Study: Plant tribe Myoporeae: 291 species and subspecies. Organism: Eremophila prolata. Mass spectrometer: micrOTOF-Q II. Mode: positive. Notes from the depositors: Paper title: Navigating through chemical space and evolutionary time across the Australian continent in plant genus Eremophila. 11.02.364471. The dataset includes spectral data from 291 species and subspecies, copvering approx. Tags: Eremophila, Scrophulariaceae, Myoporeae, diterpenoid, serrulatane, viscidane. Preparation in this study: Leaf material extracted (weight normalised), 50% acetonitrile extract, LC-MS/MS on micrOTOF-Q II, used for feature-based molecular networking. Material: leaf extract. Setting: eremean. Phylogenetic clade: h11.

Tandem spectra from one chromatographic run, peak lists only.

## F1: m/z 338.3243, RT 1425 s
strong (>30%): 69.070 71.085 81.069 83.085 95.087 97.101 100.076 111.116 114.091 121.102 135.116
medium (5-30%): 67.055 85.101 86.059 97.066 107.086 109.102 111.080 125.097 128.108 139.111 149.133

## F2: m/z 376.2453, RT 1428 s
strong (>30%): 292.203 293.200 302.181
medium (5-30%): 125.066

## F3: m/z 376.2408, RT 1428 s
strong (>30%): 151.108 209.135 292.201 293.192 293.262 294.201 302.183 303.185 358.277

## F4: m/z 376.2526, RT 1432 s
strong (>30%): 209.126 275.185 292.198 293.181 302.192 358.275

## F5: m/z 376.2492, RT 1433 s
strong (>30%): 209.121 275.187 292.201 293.189 302.181
medium (5-30%): 358.253

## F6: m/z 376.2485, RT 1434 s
strong (>30%): 209.131 292.207 293.196 302.178 303.192

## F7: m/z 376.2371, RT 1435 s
strong (>30%): 209.127 292.199 293.199 302.196 302.252 358.244 358.291
medium (5-30%): 275.188

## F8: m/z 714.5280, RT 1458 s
strong (>30%): 262.254 516.476 534.488 535.490 696.534
medium (5-30%): 207.138 233.215 245.230 272.258 451.182 504.465 504.510 517.479 518.496 696.716 697.551 698.557

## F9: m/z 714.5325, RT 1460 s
strong (>30%): 516.471 534.484 696.545 697.546
medium (5-30%): 262.262 263.250 272.266 280.272 296.340 487.426 504.476 517.488 518.494 535.500 536.493 698.543
weak (<5%): 233.233

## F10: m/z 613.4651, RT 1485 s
strong (>30%): 81.075 109.100 123.118 135.123 145.102 163.145 167.136 175.170 259.204 261.240 299.267 333.244 335.254 336.262 337.270 595.461 596.448
medium (5-30%): 334.250 378.309 393.346 404.381 515.384

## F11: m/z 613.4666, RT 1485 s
strong (>30%): 613.475
medium (5-30%): 67.059 95.086 109.103 191.162 231.187 243.210 259.203 261.221 279.236 333.244 335.259 336.259 337.276 338.339 595.480 596.475
weak (<5%): 81.068 215.158 303.236 337.406 522.538

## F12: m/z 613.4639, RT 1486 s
strong (>30%): 81.069 121.101 123.117 135.115 241.190 259.199 261.213 261.251 277.245 333.233 335.251 337.274 595.468
medium (5-30%): 109.094 189.160 260.207 262.317 301.275 339.327 377.269 501.391 557.467

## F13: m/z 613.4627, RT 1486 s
strong (>30%): 81.077 137.133 217.188 239.221 259.212 261.217 315.271 333.240 335.263 337.268 337.314 490.314 595.471 596.469 596.545
medium (5-30%): 95.086 121.101 149.054 262.221 503.387 539.445 600.760

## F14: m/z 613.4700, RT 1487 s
strong (>30%): 147.124 185.128 189.163 259.206 261.226 281.216 331.262 333.238 335.260 336.253 337.275 338.270 371.302 595.483
medium (5-30%): 81.076 109.104 133.103 187.163 313.180 359.331 563.232

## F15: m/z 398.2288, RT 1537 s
strong (>30%): 398.240
medium (5-30%): 398.389

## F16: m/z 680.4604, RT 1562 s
strong (>30%): 607.385 663.449 664.451
medium (5-30%): 495.266 551.320 608.413 609.387 661.522 663.633 665.440 665.516

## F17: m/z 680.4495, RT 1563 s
strong (>30%): 607.393 663.445 664.455
medium (5-30%): 495.268 551.355 606.208 608.393 665.451
weak (<5%): 666.542

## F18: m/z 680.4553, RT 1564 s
strong (>30%): 607.392 663.449 664.463
medium (5-30%): 495.313 551.330 608.381 664.537 665.432
weak (<5%): 495.256 608.486 665.584 666.552

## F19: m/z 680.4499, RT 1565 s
strong (>30%): 607.383 663.451 664.466
medium (5-30%): 551.326 608.378 608.468 665.453 665.664
weak (<5%): 495.246

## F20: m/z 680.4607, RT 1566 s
strong (>30%): 663.457 664.460
medium (5-30%): 551.326 552.335 607.388 608.399 665.453
weak (<5%): 552.408 575.248

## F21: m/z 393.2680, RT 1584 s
strong (>30%): 376.259
medium (5-30%): 377.261
weak (<5%): 209.172 302.190 378.253

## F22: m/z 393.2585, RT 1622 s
strong (>30%): 376.258
medium (5-30%): 377.260
weak (<5%): 126.546 378.263
